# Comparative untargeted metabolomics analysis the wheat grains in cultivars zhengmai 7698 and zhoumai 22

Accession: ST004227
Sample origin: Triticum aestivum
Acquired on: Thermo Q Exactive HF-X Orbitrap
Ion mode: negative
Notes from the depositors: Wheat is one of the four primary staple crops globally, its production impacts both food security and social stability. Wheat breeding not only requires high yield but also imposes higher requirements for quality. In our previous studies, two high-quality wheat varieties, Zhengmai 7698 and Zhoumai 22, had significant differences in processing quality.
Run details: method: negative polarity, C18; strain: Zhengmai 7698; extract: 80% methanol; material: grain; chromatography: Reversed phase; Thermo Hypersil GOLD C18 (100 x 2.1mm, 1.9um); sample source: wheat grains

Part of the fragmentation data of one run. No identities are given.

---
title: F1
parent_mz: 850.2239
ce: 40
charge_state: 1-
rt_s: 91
mz: [301.0127, 346.0623, 78.9585, 300.9648, 709.2394, 361.0378, 516.7922, 185.9699, 68.0261, 70.0392]
RelativeIntensity: [100.0, 64.3, 57.3, 46.5, 28.1, 26.9, 24.4, 23.9, 23.3, 20.7]

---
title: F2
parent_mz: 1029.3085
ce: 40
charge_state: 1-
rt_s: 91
mz: [300.9994, 525.1423, 213.7646, 153.0174, 213.7891, 243.0510, 118.1516, 711.5752, 199.1528, 533.0204, 124.9200, 203.1925, 214.8474, 176.1741, 171.9576, 711.3867]
RelativeIntensity: [100.0, 69.0, 44.8, 20.6, 16.8, 15.5, 15.5, 13.4, 13.4, 12.3, 12.3, 12.2, 12.1, 11.9, 11.7, 11.0]

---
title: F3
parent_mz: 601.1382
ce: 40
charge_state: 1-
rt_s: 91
mz: [96.9695, 96.9600, 78.9579, 601.1390, 300.9854]
RelativeIntensity: [100.0, 52.0, 45.4, 10.8, 8.5]

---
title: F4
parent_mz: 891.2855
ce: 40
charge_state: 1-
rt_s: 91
mz: [301.0011, 300.9524, 710.3829, 215.2746, 80.0002]
RelativeIntensity: [100.0, 29.3, 18.6, 16.4, 14.0]

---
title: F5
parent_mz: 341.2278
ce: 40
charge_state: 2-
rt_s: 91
mz: [89.0233, 59.0127, 179.0555, 71.0127, 119.0339, 113.0233, 101.0233, 161.0448, 143.0345, 131.0342, 85.0282, 300.9999, 149.0464, 95.0134]
RelativeIntensity: [100.0, 79.6, 58.3, 47.6, 41.8, 32.6, 32.6, 12.5, 7.3, 6.2, 5.7, 5.6, 3.6, 3.3]

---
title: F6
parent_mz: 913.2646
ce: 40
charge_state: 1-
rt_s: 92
mz: [300.9875, 709.9505, 695.1044, 462.2183, 119.0914, 235.9328]
RelativeIntensity: [100.0, 24.4, 14.9, 13.5, 13.3, 12.4]

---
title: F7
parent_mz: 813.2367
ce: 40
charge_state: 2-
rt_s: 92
mz: [300.9749, 221.5414, 221.5206, 301.0339, 1190.4988, 123.5737, 399.6283, 139.5078, 309.1194, 121.9528, 115.6463]
RelativeIntensity: [100.0, 78.8, 47.7, 40.4, 39.7, 34.1, 33.4, 30.5, 28.5, 27.6, 27.5]

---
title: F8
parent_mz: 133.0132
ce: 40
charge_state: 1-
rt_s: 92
mz: [110.2171, 88.4161, 100.1968, 114.5025, 55.7705, 80.2035]
RelativeIntensity: [100.0, 99.3, 91.4, 86.7, 84.0, 80.0]

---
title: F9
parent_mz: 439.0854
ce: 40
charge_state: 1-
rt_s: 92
mz: [96.9694, 96.9600, 78.9579, 439.0873, 214.1825]
RelativeIntensity: [100.0, 52.6, 30.9, 7.3, 3.2]

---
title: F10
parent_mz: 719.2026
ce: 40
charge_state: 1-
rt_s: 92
mz: [213.8328, 300.9724, 301.0124, 92.9621, 449.2675, 508.9200, 275.2039]
RelativeIntensity: [100.0, 14.1, 13.2, 6.4, 6.3, 6.2, 6.1]

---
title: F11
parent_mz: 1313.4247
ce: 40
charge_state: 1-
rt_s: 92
mz: [1313.4316, 300.9944, 712.5921, 101.0228, 179.0549, 290.9879, 99.9062]
RelativeIntensity: [100.0, 94.1, 19.3, 13.6, 12.1, 7.5, 7.3]

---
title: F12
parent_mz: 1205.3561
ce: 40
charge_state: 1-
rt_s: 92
mz: [300.9974, 709.8394, 665.5276, 192.9955]
RelativeIntensity: [100.0, 36.0, 18.0, 13.6]

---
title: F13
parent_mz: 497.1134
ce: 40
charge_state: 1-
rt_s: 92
mz: [154.9954, 136.9847, 497.1136, 133.0133, 72.9918, 112.9858, 300.9988, 115.0037]
RelativeIntensity: [100.0, 71.4, 27.9, 17.9, 10.7, 8.4, 7.4, 6.4]

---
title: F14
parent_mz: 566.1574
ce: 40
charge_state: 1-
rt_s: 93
mz: [61.9872, 213.7509, 300.9880, 566.1655, 213.7710]
RelativeIntensity: [100.0, 14.1, 12.8, 4.2, 3.9]

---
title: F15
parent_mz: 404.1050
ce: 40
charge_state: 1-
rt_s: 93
mz: [61.9872, 96.9590, 301.0074, 346.0619]
RelativeIntensity: [100.0, 21.1, 8.9, 3.5]

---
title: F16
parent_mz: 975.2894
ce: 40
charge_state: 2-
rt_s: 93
mz: [301.0166, 300.9604, 221.5456, 221.5246, 709.9139, 580.7343, 341.6764, 1892.7467, 171.7375, 261.5110, 168.7147]
RelativeIntensity: [100.0, 79.6, 70.5, 49.5, 43.9, 38.5, 37.9, 37.6, 34.2, 33.4, 32.8]

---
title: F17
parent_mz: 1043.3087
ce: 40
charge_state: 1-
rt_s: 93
mz: [300.9933, 539.1504, 710.9525, 301.0517, 1030.3760, 942.6599, 360.3056, 394.3434]
RelativeIntensity: [100.0, 21.6, 16.5, 14.7, 14.1, 12.7, 12.1, 11.7]

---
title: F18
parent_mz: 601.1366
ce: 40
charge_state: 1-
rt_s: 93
mz: [96.9695, 96.9601, 78.9579, 215.2642, 601.1420, 300.9824]
RelativeIntensity: [100.0, 73.0, 43.5, 15.6, 13.4, 3.5]

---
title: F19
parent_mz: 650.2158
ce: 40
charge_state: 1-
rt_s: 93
mz: [146.0448, 300.9893, 102.0557, 128.0354]
RelativeIntensity: [100.0, 71.8, 24.8, 24.7]

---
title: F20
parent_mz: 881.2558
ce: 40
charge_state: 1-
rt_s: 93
mz: [300.9877, 711.6021, 241.2157, 815.0995, 147.8229, 179.8210]
RelativeIntensity: [100.0, 27.6, 19.1, 18.9, 18.6, 17.4]

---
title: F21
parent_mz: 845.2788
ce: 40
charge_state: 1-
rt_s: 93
mz: [215.9120, 300.9875, 215.9368, 503.1694, 89.0240, 693.3960, 648.6422, 356.3926, 68.0219]
RelativeIntensity: [100.0, 59.3, 58.5, 37.2, 16.9, 15.2, 14.6, 13.9, 13.5]

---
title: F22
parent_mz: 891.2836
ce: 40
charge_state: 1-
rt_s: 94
mz: [300.9632, 301.0175, 221.5473, 221.5271, 188.3339, 221.7034, 828.8317, 62.5400, 64.2596, 95.3378, 72.1447]
RelativeIntensity: [100.0, 81.9, 74.3, 60.9, 39.6, 37.6, 37.1, 35.0, 33.0, 30.7, 30.5]

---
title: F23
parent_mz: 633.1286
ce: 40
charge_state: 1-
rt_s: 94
mz: [214.2078, 128.0360, 301.0109, 503.1695, 300.9707, 279.7751, 196.0392]
RelativeIntensity: [100.0, 19.3, 13.4, 10.3, 9.9, 7.5, 6.7]

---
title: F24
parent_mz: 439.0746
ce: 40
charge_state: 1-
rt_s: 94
mz: [96.9692, 96.9598, 78.9579]
RelativeIntensity: [100.0, 68.0, 32.0]

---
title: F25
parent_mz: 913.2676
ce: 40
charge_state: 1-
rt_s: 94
mz: [300.9957, 710.6771, 475.5107, 710.5518, 93.9180, 908.8668, 651.4586, 224.9909]
RelativeIntensity: [100.0, 23.4, 22.8, 20.9, 20.5, 20.3, 18.8, 16.7]

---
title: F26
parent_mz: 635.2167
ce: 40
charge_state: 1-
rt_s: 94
mz: [131.0452, 301.0054, 113.0357, 503.1642, 114.0193, 276.1375, 360.2013, 354.4232, 79.0780, 182.8680]
RelativeIntensity: [100.0, 53.2, 35.8, 27.3, 26.0, 14.2, 13.5, 13.3, 12.8, 12.4]

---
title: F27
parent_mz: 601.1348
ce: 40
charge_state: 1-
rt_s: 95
mz: [96.9692, 96.9597, 78.9579, 300.9838, 601.1400]
RelativeIntensity: [100.0, 81.0, 42.9, 13.3, 10.8]

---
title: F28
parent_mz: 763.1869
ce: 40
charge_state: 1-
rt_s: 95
mz: [96.9600, 214.1484, 96.9695, 78.9579, 300.9748, 301.0168, 109.9441, 319.2671]
RelativeIntensity: [100.0, 79.3, 76.4, 48.5, 18.8, 10.7, 6.6, 6.0]

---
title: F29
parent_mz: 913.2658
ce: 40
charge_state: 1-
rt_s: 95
mz: [300.9956, 614.1297, 174.6379, 99.6057, 109.6257, 72.8786]
RelativeIntensity: [100.0, 20.8, 16.9, 16.4, 15.8, 14.9]

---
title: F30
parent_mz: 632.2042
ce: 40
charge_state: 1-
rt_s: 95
mz: [128.0341, 300.9701, 301.0114, 134.1426]
RelativeIntensity: [100.0, 25.0, 21.0, 8.3]

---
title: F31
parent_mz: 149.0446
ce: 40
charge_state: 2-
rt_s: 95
mz: [62.5336, 134.9567, 73.2238, 62.6445, 116.5070, 104.9657]
RelativeIntensity: [100.0, 57.4, 56.8, 53.3, 49.0, 46.9]

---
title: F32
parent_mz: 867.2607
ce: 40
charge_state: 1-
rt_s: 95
mz: [214.7943, 300.9956, 214.7694, 159.0047, 231.9923]
RelativeIntensity: [100.0, 31.0, 16.0, 8.2, 7.6]

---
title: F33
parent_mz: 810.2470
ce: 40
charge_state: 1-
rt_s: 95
mz: [301.0020, 709.6409, 693.0333, 709.5165, 232.8148, 230.0139, 763.1357, 627.5784, 193.1140, 92.9899, 166.8180]
RelativeIntensity: [100.0, 29.2, 20.0, 17.4, 17.0, 16.0, 15.9, 15.8, 15.3, 14.7, 13.2]

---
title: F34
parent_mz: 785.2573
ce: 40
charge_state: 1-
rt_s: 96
mz: [281.0912, 300.9803, 647.7544, 467.0056, 301.0159, 127.9150]
RelativeIntensity: [100.0, 94.9, 37.5, 34.9, 33.3, 31.8]

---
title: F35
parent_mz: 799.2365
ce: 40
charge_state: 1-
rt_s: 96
mz: [133.0133, 301.0082, 115.0036, 300.9662, 711.0122, 211.2124, 331.7084, 188.9814, 137.9480, 103.9216]
RelativeIntensity: [100.0, 96.2, 60.0, 35.4, 34.3, 25.4, 23.2, 21.8, 20.4, 19.1]

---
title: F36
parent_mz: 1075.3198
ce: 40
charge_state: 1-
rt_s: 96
mz: [214.4237, 214.3978, 300.9739, 335.7785, 143.7904, 78.3198, 92.8510, 118.6594, 76.6607]
RelativeIntensity: [100.0, 41.4, 27.8, 10.0, 9.6, 9.4, 9.2, 9.1, 9.0]

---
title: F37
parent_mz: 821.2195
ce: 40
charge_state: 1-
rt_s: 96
mz: [216.1169, 216.1439, 133.0148, 300.9878, 136.9854, 115.0040, 124.0550, 814.2809, 297.7694, 513.7373, 579.0932, 256.1117]
RelativeIntensity: [100.0, 73.4, 45.3, 38.1, 23.1, 19.1, 18.5, 18.3, 18.0, 17.7, 17.2, 16.8]

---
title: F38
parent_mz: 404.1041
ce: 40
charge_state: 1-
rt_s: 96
mz: [61.9872, 96.9590, 301.0032, 78.9583, 123.9079, 128.0342, 80.8751, 53.9809]
RelativeIntensity: [100.0, 69.3, 27.1, 6.0, 5.7, 5.1, 5.0, 4.7]

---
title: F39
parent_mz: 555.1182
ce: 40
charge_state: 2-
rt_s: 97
mz: [213.0011, 87.0076, 300.9874, 606.0866, 212.9562, 710.2256, 151.0021, 555.1177, 127.0015, 503.1715, 645.2642, 414.0086, 330.0181, 203.9718, 86.9696, 98.3515, 78.9585]
RelativeIntensity: [100.0, 60.6, 57.9, 22.7, 15.1, 14.4, 14.1, 12.0, 11.3, 10.1, 8.9, 7.0, 6.7, 6.3, 6.3, 6.2, 5.9]

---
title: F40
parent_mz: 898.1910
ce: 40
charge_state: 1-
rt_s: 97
mz: [300.9966, 712.5192, 62.6238, 253.6570, 284.5327, 83.8541, 63.5675, 79.2975, 163.9630, 75.5871, 84.5796]
RelativeIntensity: [100.0, 32.3, 27.2, 10.0, 9.9, 9.4, 9.3, 8.5, 8.4, 8.2, 7.5]

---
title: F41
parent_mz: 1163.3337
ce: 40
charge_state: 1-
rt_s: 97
mz: [300.9930, 710.2971, 159.0640, 772.1308, 679.7170, 195.0098, 88.9553]
RelativeIntensity: [100.0, 25.0, 18.5, 15.3, 12.9, 12.6, 12.5]

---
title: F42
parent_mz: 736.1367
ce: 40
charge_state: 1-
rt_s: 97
mz: [300.9947, 62.6051, 711.8497, 287.6512, 454.6655, 58.7360, 63.4630, 102.5328, 147.5901, 53.3230]
RelativeIntensity: [100.0, 29.8, 25.4, 12.0, 10.1, 9.2, 8.6, 8.6, 8.5, 7.8]

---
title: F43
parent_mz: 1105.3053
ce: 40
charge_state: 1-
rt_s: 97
mz: [300.9926, 710.4988, 853.3935, 760.2898, 731.0261, 85.0812]
RelativeIntensity: [100.0, 31.2, 18.5, 17.0, 13.9, 13.2]

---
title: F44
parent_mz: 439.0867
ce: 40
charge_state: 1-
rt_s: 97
mz: [96.9693, 96.9599, 78.9579, 439.0875, 216.2394, 216.2657]
RelativeIntensity: [100.0, 84.9, 32.6, 7.0, 3.1, 3.0]

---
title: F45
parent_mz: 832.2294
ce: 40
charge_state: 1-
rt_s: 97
mz: [301.0061, 709.4207, 300.9625, 328.0646, 233.1235, 718.8986, 439.0843, 417.3215, 204.9657, 230.0834, 209.1209, 100.9711]
RelativeIntensity: [100.0, 42.3, 37.4, 29.3, 20.0, 19.4, 18.1, 17.9, 17.7, 17.0, 15.7, 13.7]

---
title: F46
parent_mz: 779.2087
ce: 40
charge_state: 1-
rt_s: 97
mz: [300.9911, 210.8213, 665.3551, 327.0822, 86.1108, 364.0508, 65.9445, 319.3649, 228.8894]
RelativeIntensity: [100.0, 19.1, 18.0, 17.9, 17.8, 17.6, 16.3, 16.2, 15.2]

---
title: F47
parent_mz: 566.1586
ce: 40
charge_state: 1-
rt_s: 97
mz: [61.9872, 301.0179, 496.9696, 300.9719, 566.1644, 300.9579, 67.9151, 499.1392, 256.8636, 101.0484]
RelativeIntensity: [100.0, 9.0, 8.6, 7.8, 7.5, 7.3, 6.9, 6.4, 5.6, 5.2]

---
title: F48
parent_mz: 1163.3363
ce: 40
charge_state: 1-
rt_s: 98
mz: [300.9815, 709.6645, 659.1629, 179.8462, 597.2407, 86.0095]
RelativeIntensity: [100.0, 25.5, 15.0, 13.3, 12.8, 12.0]

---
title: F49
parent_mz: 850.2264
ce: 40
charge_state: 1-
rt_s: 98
mz: [301.0031, 300.9613, 710.1317, 124.9224, 367.7702, 327.3294, 431.6855, 249.8007, 78.9471]
RelativeIntensity: [100.0, 42.5, 35.4, 22.9, 21.3, 20.9, 19.1, 18.8, 17.9]

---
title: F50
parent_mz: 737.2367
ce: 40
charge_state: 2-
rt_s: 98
mz: [213.9465, 213.9726, 300.9867, 737.2383, 1459.9548, 179.0548, 585.5141, 136.3592, 122.4013]
RelativeIntensity: [100.0, 38.4, 38.2, 34.2, 11.6, 11.4, 8.7, 7.9, 7.9]

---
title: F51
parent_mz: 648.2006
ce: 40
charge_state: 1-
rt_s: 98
mz: [300.9866, 144.0308, 268.2625, 506.8518, 290.7502, 301.0496, 186.8932, 168.0745]
RelativeIntensity: [100.0, 79.6, 41.0, 32.0, 31.4, 31.1, 29.2, 27.9]

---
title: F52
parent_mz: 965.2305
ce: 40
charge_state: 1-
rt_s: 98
mz: [300.9809, 710.5999, 261.0291, 311.8484, 623.1357, 83.8880, 513.7252]
RelativeIntensity: [100.0, 36.1, 22.0, 21.9, 20.2, 18.2, 17.6]

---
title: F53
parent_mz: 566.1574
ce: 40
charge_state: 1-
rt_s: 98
mz: [61.9872, 301.0070, 300.9633, 185.8508, 331.3574, 248.7486, 155.8931, 158.1406, 167.8198]
RelativeIntensity: [100.0, 30.8, 14.3, 6.2, 5.4, 5.1, 5.0, 4.9, 4.6]

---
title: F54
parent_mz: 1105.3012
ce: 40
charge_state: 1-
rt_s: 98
mz: [301.0050, 710.6505, 596.8395, 506.8631, 579.2562, 743.7677, 83.0033]
RelativeIntensity: [100.0, 31.0, 21.5, 21.4, 21.1, 19.8, 16.4]

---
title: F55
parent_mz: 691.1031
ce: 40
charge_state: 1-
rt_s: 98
mz: [301.0000, 133.0142, 474.4384, 418.0735, 65.8842]
RelativeIntensity: [100.0, 38.3, 32.7, 28.1, 22.4]

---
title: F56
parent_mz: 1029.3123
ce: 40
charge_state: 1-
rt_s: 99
mz: [300.9733, 525.1444, 213.7687, 301.0193, 811.9704, 213.8239, 592.8011, 213.7986, 914.1066, 710.4113, 213.9911, 77.8751]
RelativeIntensity: [100.0, 96.5, 38.1, 26.9, 18.8, 18.6, 18.5, 18.1, 17.4, 15.6, 15.2, 13.6]

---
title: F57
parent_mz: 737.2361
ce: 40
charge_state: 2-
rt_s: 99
mz: [214.1928, 300.9879, 214.2191, 1156.1544, 850.6907, 180.4122, 147.1735, 101.9613]
RelativeIntensity: [100.0, 31.1, 21.5, 10.8, 9.0, 8.1, 7.9, 7.6]

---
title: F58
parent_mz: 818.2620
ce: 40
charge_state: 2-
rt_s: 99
mz: [300.9712, 301.0130, 711.3010, 152.1628, 142.0769, 194.0011]
RelativeIntensity: [100.0, 61.6, 57.8, 30.9, 29.2, 28.7]

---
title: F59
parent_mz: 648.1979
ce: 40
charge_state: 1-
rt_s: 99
mz: [300.9977, 144.0311, 62.6154, 62.6117, 98.4123, 202.6298, 193.0472, 73.3771]
RelativeIntensity: [100.0, 25.0, 19.9, 17.1, 12.0, 10.2, 9.9, 8.9]

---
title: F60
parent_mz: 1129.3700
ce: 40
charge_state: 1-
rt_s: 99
mz: [301.0164, 300.9652, 301.0771, 1126.9226, 1051.6118, 712.4403, 274.2020, 79.0869]
RelativeIntensity: [100.0, 71.4, 39.2, 39.1, 35.9, 35.4, 35.3, 34.4]
